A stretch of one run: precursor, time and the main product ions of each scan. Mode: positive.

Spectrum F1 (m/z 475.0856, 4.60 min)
57.0706,52%
74.0706,5%
85.0657,5%
89.9214,6%
141.8798,6%
162.0373,38%
163.0227,6%
176.0524,7%
178.0324,72%
186.0371,26%
201.0482,6%
202.0563,12%
203.0639,13%
204.0482,20%
204.0827,8%
213.0486,7%
220.0790,36%
228.0841,8%
234.0139,16%
244.1051,5%
249.0286,6%
255.0970,6%
273.0704,12%
277.0195,13%
300.9974,14%
303.3231,8%
312.9962,91%
331.0066,10%
334.7509,5%
355.0439,20%
373.0171,17%
415.0639,16%
417.2828,12%
475.0862,100%

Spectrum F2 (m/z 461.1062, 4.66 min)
51.0563,3%
57.0706,16%
57.0733,3%
174.8471,4%
178.0324,19%
190.0681,9%
206.0635,40%
207.0712,85%
214.0684,7%
241.0781,6%
259.0912,6%
262.0456,5%
303.3301,5%
305.0495,4%
329.0256,6%
341.0280,31%
359.0368,10%
461.1065,100%

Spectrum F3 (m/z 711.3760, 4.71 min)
59.0497,1%
227.0363,3%
229.0518,11%
243.0648,1%
245.0471,6%
291.1015,1%
303.3331,2%
305.1181,1%
309.1140,3%
347.1302,17%
365.1407,100%
365.1813,1%
365.1950,2%
383.1511,21%
406.1651,4%

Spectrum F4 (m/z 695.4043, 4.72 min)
54.0559,5%
89.9903,7%
204.1952,6%
213.0794,9%
229.0745,55%
247.0843,17%
255.0902,24%
273.0999,7%
291.3389,7%
303.3252,9%
349.1693,30%
365.1401,12%
367.1800,100%
385.1888,53%
408.2082,7%
626.4200,6%

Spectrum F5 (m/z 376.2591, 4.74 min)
57.0706,22%
209.1283,10%
217.0833,8%
217.1090,5%
218.1288,4%
262.9246,2%
275.1768,5%
292.2029,11%
293.1869,10%
302.1856,20%
303.3259,3%
311.1819,3%
335.1786,4%
353.1909,17%
358.2470,3%
376.2576,100%

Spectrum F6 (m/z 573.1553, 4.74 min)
59.0497,6%
108.1192,4%
163.9841,5%
283.2523,5%
286.1545,5%
303.3288,8%
332.1272,7%
360.1601,54%
361.1655,29%
413.1901,7%
573.1545,100%

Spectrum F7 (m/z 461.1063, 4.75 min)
57.0705,18%
65.9393,4%
85.0646,4%
95.1044,4%
124.8719,3%
154.9377,4%
178.0318,16%
190.0681,14%
206.0632,39%
207.0712,98%
214.0683,6%
230.0861,4%
259.0897,7%
262.0436,5%
303.3198,12%
305.0492,4%
329.0258,11%
341.0275,40%
359.0352,11%
377.0458,4%
461.1078,100%

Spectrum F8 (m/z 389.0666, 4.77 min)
57.0706,100%
78.0470,5%
85.0652,14%
106.0415,9%
115.9900,5%
136.0397,24%
177.0658,24%
206.0350,4%
241.0056,15%
274.9996,4%
287.0002,16%
303.3113,4%
303.3463,6%

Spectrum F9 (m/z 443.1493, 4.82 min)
146.0612,5%
181.9776,7%
188.1068,25%
190.7847,4%
202.1223,58%
219.0787,13%
231.1620,25%
256.1341,5%
293.0258,5%
309.0545,11%
335.0735,5%
365.1201,27%
440.8441,6%
443.1489,100%

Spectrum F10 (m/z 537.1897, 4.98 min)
282.2792,6%
303.3241,18%
334.8674,5%
386.7284,6%
411.0847,100%
435.1122,6%

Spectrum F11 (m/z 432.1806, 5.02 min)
101.0492,3%
131.0499,5%
136.0614,4%
163.0390,100%
219.0595,15%
219.0821,5%
227.0572,28%
239.0949,5%
285.0999,14%
303.3243,4%
330.1109,7%
375.1095,36%
388.1175,8%
390.1324,26%
417.1559,39%
432.1748,34%

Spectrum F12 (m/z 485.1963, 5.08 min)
53.9095,4%
53.9120,2%
57.0705,10%
146.0617,2%
154.0655,2%
188.1070,26%
202.0420,3%
202.1228,66%
202.1561,3%
214.1592,2%
216.1383,2%
230.1538,5%
231.1618,26%
238.1596,4%
253.1706,2%
256.0173,3%
265.1706,3%
266.1182,3%
281.0253,2%
286.1357,2%
293.0237,2%
295.0433,4%
303.3442,4%
309.0558,8%
321.0557,5%
322.0619,2%
335.0710,6%
336.0804,3%
353.1176,2%
361.9663,2%
365.1185,37%
383.1270,4%
441.8471,2%
473.3623,2%
475.4444,2%
485.1969,100%

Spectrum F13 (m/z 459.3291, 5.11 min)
53.0672,5%
56.9051,4%
230.1546,17%
303.3300,18%
459.3293,100%

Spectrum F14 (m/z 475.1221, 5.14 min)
59.8937,2%
104.8521,2%
122.0608,2%
135.0055,2%
186.0381,2%
190.0686,9%
206.0408,4%
206.0634,100%
206.0859,3%
214.0690,8%
219.0598,7%
230.0858,2%
231.0948,4%
232.0798,3%
241.0799,4%
262.0451,5%
303.3297,3%
305.0524,3%
329.0275,6%
341.0275,35%
345.4116,2%
347.2692,5%
359.0368,2%
475.1216,30%

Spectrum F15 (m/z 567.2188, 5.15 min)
62.9946,5%
63.0887,4%
66.9640,5%
69.0706,13%
171.9573,4%
205.0864,24%
214.1826,5%
291.1585,15%
413.0816,39%
441.1140,48%
567.2197,100%

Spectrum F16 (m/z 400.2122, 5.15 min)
57.0706,5%
60.0450,5%
74.0970,4%
88.1082,4%
95.0858,4%
136.0613,4%
177.9279,3%
219.0564,7%
219.0826,9%
239.0935,3%
271.0855,4%
283.0568,5%
285.0991,46%
298.1059,9%
303.3271,4%
311.2941,30%
313.1305,61%
326.1384,17%
340.1544,33%
356.1466,5%
368.1845,14%
369.1927,100%
370.2003,9%
382.2691,4%
385.1880,7%
400.2102,62%

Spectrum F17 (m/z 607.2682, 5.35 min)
59.0498,9%
86.9060,3%
89.0597,3%
133.0859,7%
152.8591,3%
212.8861,3%
298.2724,3%
303.3221,8%
339.1010,4%
379.0947,4%
453.1316,58%
481.1628,100%
481.2299,2%
509.1773,8%
592.6141,3%
607.2624,12%

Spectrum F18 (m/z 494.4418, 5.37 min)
57.0706,9%
74.0970,100%
136.1705,3%
303.3277,10%
416.3711,3%
451.7916,3%

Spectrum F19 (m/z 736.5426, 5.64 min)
57.0705,12%
74.0970,100%
327.0778,2%
383.1404,4%
439.2031,7%
495.2656,11%
551.3284,6%
607.3901,4%
663.4558,1%

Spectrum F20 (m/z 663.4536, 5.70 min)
55.0282,4%
57.0706,26%
59.0499,1%
74.0971,1%
147.1169,2%
251.0468,3%
303.3454,2%
307.1093,2%
327.0779,42%
383.1408,55%
439.2031,68%
495.2658,100%
551.3290,38%
551.4279,1%
607.3880,8%

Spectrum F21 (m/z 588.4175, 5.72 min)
57.0707,11%
74.0970,100%
300.3067,3%
303.3324,12%
347.1405,5%
350.9709,4%
403.2021,8%
421.2621,3%
459.2646,8%

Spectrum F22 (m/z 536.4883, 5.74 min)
57.0131,1%
57.0706,11%
69.0454,2%
71.0861,2%
74.0970,100%
105.9268,1%
167.9637,1%
191.8304,1%
219.0519,5%
219.0752,2%
284.2952,3%

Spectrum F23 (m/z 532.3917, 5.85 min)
57.0706,12%
74.0970,100%
76.9230,3%
303.3337,13%

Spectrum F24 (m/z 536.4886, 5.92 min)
52.0204,6%
57.0707,8%
74.0970,100%
303.3114,7%
303.3459,11%
463.8239,7%

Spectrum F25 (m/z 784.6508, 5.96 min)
57.0706,11%
59.0499,14%
74.0970,100%
104.0715,4%
219.0497,17%
283.8452,5%

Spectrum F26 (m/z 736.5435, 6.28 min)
57.0706,12%
74.0970,100%
235.9741,1%
293.0797,1%
303.3179,3%
303.3508,1%
327.0773,3%
383.1384,6%
439.2025,7%
495.2651,10%
551.3254,5%
607.3858,2%
719.7695,1%

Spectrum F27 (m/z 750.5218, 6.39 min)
56.9739,5%
57.0706,15%
74.0970,100%
87.0145,6%
145.9053,6%
146.8781,6%
280.0940,6%
303.3335,15%
693.3496,11%
709.3787,41%

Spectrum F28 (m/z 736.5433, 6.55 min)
57.0706,13%
59.0499,2%
74.0970,100%
78.9256,1%
82.9352,1%
102.0677,1%
303.3300,2%
327.0789,2%
383.1393,4%
439.2029,5%
495.2663,11%
501.1095,1%
531.2898,1%
551.3266,5%
607.3878,3%

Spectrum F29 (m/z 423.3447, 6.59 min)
219.0313,14%
219.0555,11%
303.3386,9%
398.2320,6%
423.3446,100%

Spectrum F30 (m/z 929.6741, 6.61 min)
67.9876,6%
74.0972,9%
75.9042,5%
245.1068,5%
303.3111,13%
303.3508,13%
929.6724,100%

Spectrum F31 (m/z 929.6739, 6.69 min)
74.0970,8%
200.0306,3%
216.9318,19%
216.9570,13%
223.8423,4%
303.3139,6%
303.3468,4%
321.7648,4%
425.9460,4%
426.2941,5%
929.6721,100%

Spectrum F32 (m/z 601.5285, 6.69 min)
219.0338,15%
524.0762,4%
569.5010,10%
601.5294,100%

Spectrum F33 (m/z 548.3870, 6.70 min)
57.0707,10%
73.9278,5%
74.0970,100%
210.1850,47%
211.1894,23%
217.1698,10%
217.2083,4%
227.2112,7%
303.3245,11%
504.8913,4%

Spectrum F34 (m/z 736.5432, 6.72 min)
57.0706,13%
59.0497,1%
74.0970,100%
303.3302,3%
327.0764,3%
383.1400,4%
435.1223,1%
439.2023,7%
459.0761,1%
495.2657,13%
551.3275,6%
607.3877,3%

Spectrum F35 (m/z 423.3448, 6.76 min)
218.0529,5%
218.0829,16%
219.0144,5%
219.0346,11%
302.2604,5%
303.3215,6%
318.7455,5%
423.3445,100%

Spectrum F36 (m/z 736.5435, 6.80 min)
54.0854,1%
57.0706,13%
74.0970,100%
303.3215,4%
327.0808,1%
383.1410,5%
439.2016,7%
495.2668,10%
551.3289,7%
607.3882,4%

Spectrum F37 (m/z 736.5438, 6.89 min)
57.0706,12%
64.0414,1%
74.0970,100%
85.0193,1%
219.0182,2%
219.0389,3%
219.0604,1%
277.2916,1%
303.3319,2%
327.0770,2%
383.1416,6%
420.8039,1%
439.2035,9%
495.2657,12%
551.3284,6%
567.7620,1%
607.3876,3%

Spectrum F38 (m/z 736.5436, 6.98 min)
57.0706,14%
74.0970,100%
133.9190,1%
219.0312,3%
219.0528,2%
303.3378,2%
327.0783,4%
383.1419,6%
439.2022,7%
495.2642,11%
551.3293,6%
607.3835,4%

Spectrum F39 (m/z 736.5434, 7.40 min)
57.0705,11%
74.0970,100%
103.0365,2%
303.3272,3%
383.1389,5%
439.2015,6%
495.2643,11%
551.3253,7%
607.3921,4%

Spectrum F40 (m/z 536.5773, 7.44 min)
57.0706,8%
74.0970,14%
284.2946,17%
303.3117,12%
303.3523,12%
380.7120,6%
507.2987,5%
536.5759,100%

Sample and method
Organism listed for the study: Staphylococcus
Instrument: Q Exactive HF
Study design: Butanol-extracted peptides from bacterial culture supernatants of Staphylococcus were analysed by non-targeted LC-MS/MS. The design includes heterologous expression of an antimicrobial peptide gene cluster and knockouts of individual cluster genes, plus cultures in different media.
Preparation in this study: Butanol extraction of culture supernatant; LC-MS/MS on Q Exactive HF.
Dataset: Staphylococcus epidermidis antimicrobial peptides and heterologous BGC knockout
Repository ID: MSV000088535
